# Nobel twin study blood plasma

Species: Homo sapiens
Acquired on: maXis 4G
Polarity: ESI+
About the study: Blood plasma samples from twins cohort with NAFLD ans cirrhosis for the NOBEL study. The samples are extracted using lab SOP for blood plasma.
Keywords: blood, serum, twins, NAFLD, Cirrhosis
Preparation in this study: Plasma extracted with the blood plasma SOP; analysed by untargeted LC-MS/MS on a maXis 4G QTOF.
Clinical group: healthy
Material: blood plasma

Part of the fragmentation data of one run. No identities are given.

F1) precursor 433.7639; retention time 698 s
361.1634	25
359.1870	18
237.0129	18
223.0246	16
211.0297	16
209.0159	19
199.0266	29
192.9998	16
185.0801	18
185.0098	17
184.0741	100
177.0219	20
174.9961	17
170.9967	21
163.0127	27
157.0142	32
151.0054	16
140.9851	15
125.0002	54
111.0804	15
87.0988	18
86.0965	40

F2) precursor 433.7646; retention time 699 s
419.2619	14
365.6942	14
365.1736	15
364.1857	13
361.1911	13
361.1624	29
257.0854	15
251.0500	17
242.0395	17
229.0392	32
221.0903	15
213.0195	15
205.0141	14
201.0073	16
184.0736	100
183.0351	15
181.0237	20
166.0601	23
164.0119	15
163.0158	24
87.1050	16
86.0968	31

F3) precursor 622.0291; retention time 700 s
622.0292	100
620.4968	4
558.0069	4
541.0109	3
539.9998	12
529.3166	3
525.6323	3
476.0009	6
393.9598	5
356.9525	3
353.0238	3
331.9566	8
290.9351	5
289.9393	4
274.9324	8
272.9344	4
269.9399	5
248.9145	3
247.9313	3
227.9231	3
208.9208	5
186.0138	3

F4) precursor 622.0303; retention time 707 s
622.0281	100
620.4929	8
619.4948	10
619.3143	5
558.0197	4
541.0211	4
540.0021	8
511.0264	3
478.0220	4
413.9737	5
393.9596	4
339.2549	4
331.9532	5
329.9578	4
289.9378	6
263.9491	5
254.9234	4
243.9416	8
186.9600	4
185.9507	4
184.0801	7
109.1011	4

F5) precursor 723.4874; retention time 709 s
721.5984	9
688.4329	10
686.4401	34
685.4385	100
664.4543	35
663.4542	88
607.3912	32
553.3398	9
552.3331	11
551.3317	44
541.4916	12
540.4724	15
496.2712	24
495.2661	85
440.2099	16
439.2048	38
383.1422	37
328.0782	14
327.0806	34
251.0457	13
184.0738	54
125.0036	9

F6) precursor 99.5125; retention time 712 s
98.0060	11
97.0098	100
93.9993	6
93.0037	7
89.0020	17
88.0041	61
79.9980	10
79.0011	25

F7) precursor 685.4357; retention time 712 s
685.4362	100
653.4435	2
652.4282	2
561.3696	1
496.2704	1
495.3068	1
494.4670	2
477.2873	2
445.1047	2
337.2712	2
335.2251	1
325.1693	1
306.1317	2
283.1134	2
254.9595	2
223.0557	1
215.1043	2
189.0560	2
184.0726	2
180.1129	2
153.0519	1
117.0707	1

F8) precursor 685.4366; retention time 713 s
685.4344	100
683.3712	3
642.3427	2
635.3105	3
609.2465	2
496.2870	2
440.2034	2
397.1824	2
392.3346	2
383.1393	2
355.0655	1
330.1989	2
329.1799	2
323.1581	2
279.2385	2
251.0866	2
246.1128	2
204.0012	2
184.0732	8
156.9910	2
132.1013	2
81.0692	1

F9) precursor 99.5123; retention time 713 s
98.0030	18
97.0412	4
97.0094	100
89.0018	15
88.0044	81
84.9953	5
79.0036	8

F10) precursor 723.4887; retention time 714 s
721.5848	6
720.5046	7
686.4371	36
685.4413	100
665.4648	9
664.4606	57
663.4553	100
608.3896	9
607.3932	21
552.3322	20
551.3254	43
496.2748	22
495.2667	43
440.2125	10
439.1990	46
384.1397	13
383.1425	35
327.0790	44
252.0540	6
251.0479	10
185.0785	8
184.0743	48

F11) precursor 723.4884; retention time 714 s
721.6157	6
720.6013	5
686.4411	10
685.4338	95
665.4586	11
664.4583	44
664.3801	5
663.4517	100
608.3969	9
607.3911	23
552.3314	19
551.3295	46
497.2738	8
496.2672	23
495.2698	60
440.2066	13
439.2046	37
384.1383	5
383.1370	34
327.0771	34
184.0733	28

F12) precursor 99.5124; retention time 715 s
98.0080	23
97.0093	100
88.0044	48
84.9953	4
79.9965	6
78.9992	21

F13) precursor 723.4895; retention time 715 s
721.5968	7
720.5966	14
686.4450	23
685.4399	80
665.4652	16
664.4573	54
663.4554	100
608.3928	11
607.3889	23
552.3375	13
551.3298	48
497.2689	12
496.2715	18
495.2709	52
440.2128	7
439.2035	33
384.1447	13
383.1387	23
327.0796	29
307.1148	7
251.0477	6
184.0733	41

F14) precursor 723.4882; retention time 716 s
721.5870	9
720.5950	11
687.4476	5
686.4407	33
685.4387	88
665.4641	17
664.4597	47
663.4545	100
608.3875	14
607.3865	25
552.3296	20
551.3304	47
497.2700	5
496.2666	16
495.2668	75
440.2058	14
439.2023	35
384.1454	8
383.1404	47
363.1784	5
327.0764	21
184.0745	50

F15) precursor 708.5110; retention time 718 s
706.5391	28
706.3658	11
705.5769	18
686.5754	15
665.4507	25
664.4528	25
663.4574	93
608.3995	12
607.3837	14
552.3446	20
551.3344	39
507.3744	12
496.2711	21
495.2699	48
440.2098	17
439.2065	43
385.2791	12
383.1390	32
327.0733	24
223.9316	15
184.0704	100
174.0212	11

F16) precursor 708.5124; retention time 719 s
708.5149	34
706.5243	14
705.5093	9
666.4515	9
665.4514	9
664.4543	24
663.4523	89
608.3840	9
607.4055	18
579.9775	9
552.3300	30
551.3330	28
496.2674	22
495.2668	58
440.1985	10
439.2017	27
384.1464	7
383.1406	17
327.0809	16
185.0801	9
184.0739	100
104.1094	8

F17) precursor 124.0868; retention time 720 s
124.0853	100
122.0268	3
116.9725	16
115.9654	6

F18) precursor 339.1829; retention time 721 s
337.2365	61
337.1723	55
321.3179	100
321.2837	32
320.8898	43
303.3049	38
282.2674	33
240.2333	59
204.9975	33
201.0309	50
191.0027	35
188.0136	49
182.9599	32
181.0095	32
177.1626	35
169.0813	30
158.9936	29
154.0173	34
149.1328	37
132.9957	30
114.0935	30
88.9630	29

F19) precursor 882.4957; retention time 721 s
882.4949	57
880.4734	11
879.7595	8
878.6843	9
865.8136	8
711.8399	8
625.5216	20
599.5046	8
504.3467	8
358.6912	8
315.2759	8
306.9854	13
305.9815	100
288.2514	15
284.0052	10
283.0184	14
282.9944	10
184.0745	25
174.9947	8
111.1182	12
104.1088	16
86.1006	12

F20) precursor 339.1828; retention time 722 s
337.1474	38
333.3224	47
303.3091	74
254.2444	44
249.1792	36
247.2347	36
226.2070	49
203.0175	51
198.9651	39
190.0120	69
189.0097	61
184.9862	36
183.0489	57
167.1466	57
165.1622	100
139.1406	57
128.1069	65
111.1187	87
104.1079	40
97.1034	69
84.0884	46
76.0139	47

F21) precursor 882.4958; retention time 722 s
882.4932	100
880.4698	16
627.5269	16
625.5283	23
524.2101	11
509.8093	10
504.3497	12
335.2493	11
306.9821	31
305.9782	71
289.9896	15
283.9999	15
283.0165	17
267.0049	11
263.2471	10
246.9046	11
184.0748	63
146.9857	10
125.0015	17
109.1056	9
104.1052	10
86.0981	20

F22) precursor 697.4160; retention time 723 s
697.4080	21
185.0817	6
184.0739	100
166.0648	4
125.0011	5
86.0948	5

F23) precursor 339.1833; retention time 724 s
339.1841	53
337.1585	67
303.3158	63
301.1392	73
254.2558	36
238.1307	47
218.8641	37
209.0792	35
207.1028	48
203.0134	52
198.1923	62
185.0099	81
184.0803	91
181.1586	38
181.0496	35
128.9854	34
128.1074	100
123.1171	34
121.0987	78
111.0436	42
95.0861	45
79.0547	44

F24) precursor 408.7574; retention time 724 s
358.1917	11
357.1941	15
354.1986	17
339.1828	15
337.1728	12
264.2685	17
262.2541	15
253.1005	11
204.0265	12
199.0273	13
192.9980	12
189.0038	13
187.0086	15
185.0755	12
184.0735	100
181.0331	15
157.0155	21
140.9824	21
124.9989	19
110.9723	11
86.0973	12
84.0887	15

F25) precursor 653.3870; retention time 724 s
653.3847	100
651.8663	5
651.4955	11
527.1541	7
477.1565	5
395.1952	5
392.1790	5
390.9922	7
375.1994	7
344.0478	8
334.9914	5
267.2641	6
258.0583	6
253.1033	6
238.2453	5
235.0847	5
231.0536	7
229.0367	5
137.0598	5
127.1127	6
125.0213	7
120.0831	6

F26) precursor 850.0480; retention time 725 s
850.0480	6
846.5450	5
834.5910	4
833.5839	8
832.5699	9
830.5742	5
809.0063	16
808.0032	100
675.9883	8
227.9235	5
185.0783	5
184.0739	66
86.0957	5

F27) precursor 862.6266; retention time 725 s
860.5098	8
844.6317	9
603.5454	10
600.5104	11
599.4999	23
577.5184	18
538.5174	10
521.5153	14
520.5070	44
502.3358	8
478.3237	14
313.2850	9
283.9988	25
282.2795	20
268.0022	14
265.9867	8
265.2718	29
264.2682	100
262.0510	12
252.2697	16
184.0729	42
119.0857	9

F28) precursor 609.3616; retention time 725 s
609.3602	100
607.3234	10
607.2824	6
606.4227	5
581.6694	6
507.3639	6
505.3529	6
504.3451	5
415.5002	5
367.1815	7
330.0222	5
315.9915	6
255.1202	5
235.8540	6
218.8801	5
213.1048	5
195.1272	7
185.0766	7
184.0751	11
174.9941	7
173.0061	5
156.9556	5

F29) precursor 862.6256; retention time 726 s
859.6669	4
845.6159	14
844.6203	16
599.5051	12
521.5115	20
521.4719	5
520.5099	38
502.4785	5
478.3333	5
313.2751	8
283.9942	5
283.2774	5
282.2801	18
281.9882	5
266.2713	4
265.9980	4
265.2718	18
264.2690	100
252.2699	9
185.0792	5
184.0720	36
146.9830	6

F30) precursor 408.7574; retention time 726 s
407.2484	11
406.3446	9
354.2024	9
340.1855	13
339.1616	23
337.1717	28
331.1742	11
269.1114	11
263.2503	14
213.0266	10
203.0215	20
201.0173	11
191.0062	11
187.0041	12
184.0758	100
174.9913	9
171.0004	10
164.9924	9
163.0176	23
128.9849	11
125.0016	20
86.0957	35

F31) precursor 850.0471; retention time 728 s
850.0536	8
846.6361	6
833.5985	4
830.5772	7
808.9991	13
808.0026	80
807.9169	4
675.9732	10
504.3399	7
471.9627	5
319.9316	4
299.9276	4
277.9648	5
254.9662	4
248.9294	4
245.9324	9
185.0762	7
184.0731	100
166.0653	9
125.0011	8
109.1020	4
95.0835	5

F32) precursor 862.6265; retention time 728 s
845.6284	11
844.6089	13
842.4817	7
603.5361	9
601.5167	5
600.4973	10
599.5158	8
577.5170	10
539.5245	8
538.5124	8
520.5104	46
502.4919	8
313.2737	13
283.9977	18
282.2769	18
268.0023	10
265.9865	6
265.2711	25
264.2682	100
252.2702	15
184.0723	50
86.0969	9

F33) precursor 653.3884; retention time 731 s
653.3876	100
650.4857	7
630.9880	4
630.9201	4
563.4854	4
527.0962	3
508.6956	4
504.3380	4
434.7937	3
403.1891	3
398.0557	4
393.1956	11
308.0536	3
307.7665	3
307.1475	3
292.1411	3
255.1208	5
207.1279	3
201.0259	5
190.0125	3
173.1191	4
155.0314	3

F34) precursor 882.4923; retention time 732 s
882.4848	38
880.4737	38
628.5311	5
625.5168	13
575.5086	6
506.3628	5
504.3434	5
478.3273	8
307.9896	6
306.9814	17
305.9819	100
303.9816	8
283.9987	11
283.0243	8
265.9868	7
260.9885	5
246.9036	8
224.9215	7
217.1075	6
184.0737	29
104.1082	12
102.0929	7

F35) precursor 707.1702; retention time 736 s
707.1729	100
704.5694	12
703.5685	11
664.4505	7
663.4554	18
607.3906	9
551.3252	10
495.2717	10
439.2050	9
383.1371	7
374.1006	10
373.1041	10
371.1042	9
356.0734	16
301.0507	8
300.0643	7
299.0702	12
298.0799	7
286.0158	10
185.0752	13
184.0747	63
125.0018	9

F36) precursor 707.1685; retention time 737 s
707.1724	100
704.5762	14
703.5668	23
663.4683	31
579.9822	11
552.3348	13
551.3359	14
495.2772	11
447.1207	8
383.1396	7
372.0997	9
371.1053	19
355.0668	13
327.0759	13
268.9937	8
225.0421	14
223.0677	11
207.0296	11
185.0818	7
184.1367	8
184.0733	75
167.0554	7

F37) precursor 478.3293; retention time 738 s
476.2448	83
450.2148	83
441.3028	81
427.7554	81
419.2487	79
382.1810	79
363.1757	95
351.1863	83
347.1900	91
293.0367	86
263.1997	81
210.8627	100
184.0757	81
180.0399	76
172.0133	91
141.1242	76
125.0014	93
123.0781	83
121.1006	91
111.1126	100
102.0903	86
97.0972	79

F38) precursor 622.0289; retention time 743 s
622.0292	100
619.5055	2
619.4514	2
619.3978	5
540.0099	12
477.9839	2
457.9788	3
413.9745	4
413.2095	3
393.9608	3
331.9565	3
289.9376	3
288.9349	4
268.9817	2
252.9388	3
247.9253	2
245.9379	5
227.9328	3
204.9685	3
203.9660	3
198.1385	3
184.0822	2

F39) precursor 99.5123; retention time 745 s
98.0041	22
97.9500	6
97.0101	100
89.0015	6
88.0045	33
84.9967	9
83.9962	17
79.9973	9
79.0003	24

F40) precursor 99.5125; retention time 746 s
98.0061	23
97.0096	100
88.0034	95
84.9457	19
79.9963	39
79.0004	11

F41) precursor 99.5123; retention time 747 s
98.0075	61
97.0103	91
93.0032	9
89.0025	22
88.0050	100
83.9970	33
79.9976	25
78.9997	18

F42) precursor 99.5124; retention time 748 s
97.0106	100
89.0060	11
88.0053	98
83.9965	7
78.9996	44

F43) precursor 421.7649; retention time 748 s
421.7669	10
340.1685	9
339.1659	27
337.1680	100
336.1479	9
253.0732	11
239.0589	12
227.0390	7
225.0470	7
189.0061	20
187.0059	13
185.0098	15
184.9837	9
184.0747	43
174.9915	13
170.9962	13
163.0166	23
150.9779	9
149.0206	11
124.9995	16
86.0969	40
85.0992	11

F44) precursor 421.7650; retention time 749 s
421.7644	26
392.7137	13
340.1570	17
339.1682	22
338.1674	14
337.1663	100
240.0572	14
225.0418	24
201.0026	13
189.0024	26
184.0728	65
181.0284	17
170.9948	14
168.9944	13
163.0162	58
157.0132	14
149.0272	28
143.0001	19
131.0058	15
124.9971	21
102.0910	14
86.0965	67

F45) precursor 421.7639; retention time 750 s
341.1648	6
339.1630	36
338.1729	16
337.1673	100
334.1761	7
284.0158	6
281.1100	7
227.0504	6
225.0439	12
211.0247	7
203.0257	11
191.0007	8
189.0074	15
185.0137	8
184.0739	40
181.0292	7
167.0379	8
163.0156	18
155.0176	6
153.0207	6
124.9992	12
86.0979	10

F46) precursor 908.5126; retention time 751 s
908.5143	40
906.4863	8
640.4805	6
341.9260	5
307.9847	8
306.9803	19
305.9810	100
303.9848	9
289.9844	7
284.0054	5
246.9086	4
185.0784	4
184.0713	8
146.9823	7
104.1081	11
86.0995	5

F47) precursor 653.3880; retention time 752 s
653.3877	100
651.5236	6
651.3715	4
609.5331	5
577.4963	4
379.3392	3
363.2226	4
324.2960	3
284.0994	3
269.9672	4
251.0876	4
250.2464	5
249.2144	4
197.0746	4
195.1033	4
184.0750	4
181.0879	4
153.0216	4
143.1086	4
123.1213	5
123.0417	4
102.0895	4

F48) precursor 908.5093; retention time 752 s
908.5116	68
906.5026	8
513.1634	4
307.9828	9
306.9796	35
305.9814	100
303.9898	6
284.9958	5
282.0048	6
279.1709	4
265.9906	5
246.9054	5
230.9156	4
184.0727	15
146.9842	6
121.0977	6
104.1065	10
86.0978	5

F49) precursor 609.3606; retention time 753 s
609.3623	100
607.3164	5
606.3935	3
483.2573	5
426.8019	4
355.0693	7
331.0063	4
327.1375	4
321.2437	3
321.1916	4
309.2748	5
256.2169	4
247.0294	4
241.0588	4
237.1032	5
231.1472	5
212.0999	4
209.1175	4
191.0759	5
183.0603	4
123.0434	4
86.0939	3

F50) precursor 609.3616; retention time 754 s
609.3603	100
591.5291	3
525.7449	3
337.1530	3
287.1053	3
268.2665	3
264.2146	3
253.1122	3
215.9919	3
179.0663	4
177.9664	4
165.0627	4
149.0442	3
145.0158	4
140.0452	3
137.0535	3
123.1173	5
123.0415	3
119.0491	4
113.0592	3
84.0822	4
77.0052	3

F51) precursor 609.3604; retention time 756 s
609.3619	100
607.3824	4
600.9672	4
563.3521	5
497.2314	4
491.5920	3
375.1802	3
354.2939	3
276.0108	4
272.7590	3
271.1608	4
257.9318	3
250.2524	5
235.0766	5
229.1015	4
224.1006	4
189.9771	4
188.1071	3
187.1367	3
184.0707	3
181.0827	3
123.0398	6

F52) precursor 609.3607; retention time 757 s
609.3590	100
607.4475	6
606.4188	7
565.5667	3
537.2687	3
518.6680	3
501.2848	3
492.4109	3
482.6978	4
461.3628	3
424.2378	3
416.7748	4
385.3880	3
280.2220	4
236.2426	4
211.0723	3
205.1123	3
203.8293	5
196.0726	3
160.1198	3
140.0433	3
106.9785	4

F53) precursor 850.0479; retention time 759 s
850.0472	5
846.6437	5
833.5849	7
832.5822	14
809.0061	9
807.9963	53
185.0764	7
184.0735	100
125.0005	5

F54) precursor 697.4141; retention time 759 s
697.4110	100
694.7133	4
682.5591	7
675.9836	4
520.5157	5
502.5117	4
477.2729	4
415.7354	4
400.2533	5
271.1527	4
271.1154	4
265.2727	8
264.2672	20
236.2402	4
227.0503	4
199.0929	4
199.0535	5
196.0795	4
184.0738	58
183.0657	7
170.0524	4
86.0982	3

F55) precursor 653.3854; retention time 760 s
653.3879	100
651.3626	3
650.4636	3
650.3149	3
608.3751	3
546.3882	5
441.1787	3
429.3940	5
417.4268	3
411.1913	4
394.2172	3
376.0495	3
359.1645	3
310.3223	4
256.0790	4
252.1033	3
237.1504	3
195.1756	3
191.1032	3
184.0613	3
181.0821	5
170.0517	3

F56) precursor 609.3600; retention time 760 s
609.3608	100
607.3882	4
607.3489	3
606.3766	3
566.3966	3
565.5601	3
556.4835	3
554.0192	3
537.2736	3
475.2241	4
361.1797	3
323.1786	3
310.3140	4
304.1133	3
283.2798	4
255.1150	4
183.0590	3
177.0970	3
157.0209	4
153.0867	3
151.1117	3
85.1007	3

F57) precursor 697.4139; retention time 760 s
697.4116	100
695.6392	4
695.4734	7
652.4113	5
493.2921	4
385.2306	4
322.1674	4
316.2178	5
301.1129	4
282.2911	6
279.1194	4
265.2820	4
264.2675	15
250.1143	4
240.9621	5
225.0462	4
211.0291	4
184.0765	34
154.0605	4
125.0554	4
124.9995	8
123.0821	10

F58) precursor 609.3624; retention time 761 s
609.3624	100
607.5801	3
607.2914	4
606.4379	5
591.3779	3
565.5778	5
524.3042	3
334.2491	3
323.1521	3
317.9236	3
310.3195	3
271.1190	5
250.2596	4
247.0697	3
236.2411	6
209.1128	4
193.1963	4
184.0757	5
155.1822	4
135.1143	3
123.0410	4
101.0714	3

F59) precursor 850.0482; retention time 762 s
850.0418	6
834.6057	6
833.5854	18
832.5865	35
808.9993	10
808.0008	63
675.9863	7
577.5209	6
504.3434	4
245.9398	5
185.0770	16
184.0740	100
124.9984	13
86.0954	4

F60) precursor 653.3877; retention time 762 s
653.3888	100
651.4284	4
651.3210	5
565.3325	3
403.1734	3
360.1671	4
325.1982	4
269.1025	3
251.2044	3
215.0246	3
214.0774	4
197.0883	4
189.0010	4
184.0715	6
183.9448	3
183.0963	4
165.0841	4
156.1142	4
124.9925	6
123.0432	7
118.0829	3
96.0906	3

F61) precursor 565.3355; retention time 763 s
565.3351	100
563.3205	5
563.2758	9
481.6681	4
447.2860	4
312.3059	3
310.3146	11
309.3315	6
308.2898	7
299.3084	3
284.2888	3
282.2769	11
271.1507	3
259.1445	3
248.7767	5
195.1329	3
184.0723	10
183.1048	4
153.0837	4
133.0983	3
119.9504	4
95.0620	4

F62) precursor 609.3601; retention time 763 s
609.3611	100
606.9005	4
606.3986	4
606.3248	3
590.5969	5
580.7103	6
572.5786	3
552.2911	3
443.2661	3
359.2032	4
314.1639	3
295.1036	4
264.2694	4
236.2391	12
233.1854	3
211.1000	3
195.0704	5
174.1378	3
167.0267	3
161.0387	3
135.0807	4
112.0454	3

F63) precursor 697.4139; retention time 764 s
697.4158	100
682.7740	3
651.4100	3
477.0441	3
375.2076	4
371.1084	5
342.0186	3
317.1086	3
267.1227	4
251.0901	4
234.1227	3
231.8858	3
214.0808	5
202.0811	3
189.1181	3
184.0745	28
179.1067	3
169.0486	3
155.0318	8
120.0730	3
119.0873	3
95.0900	4
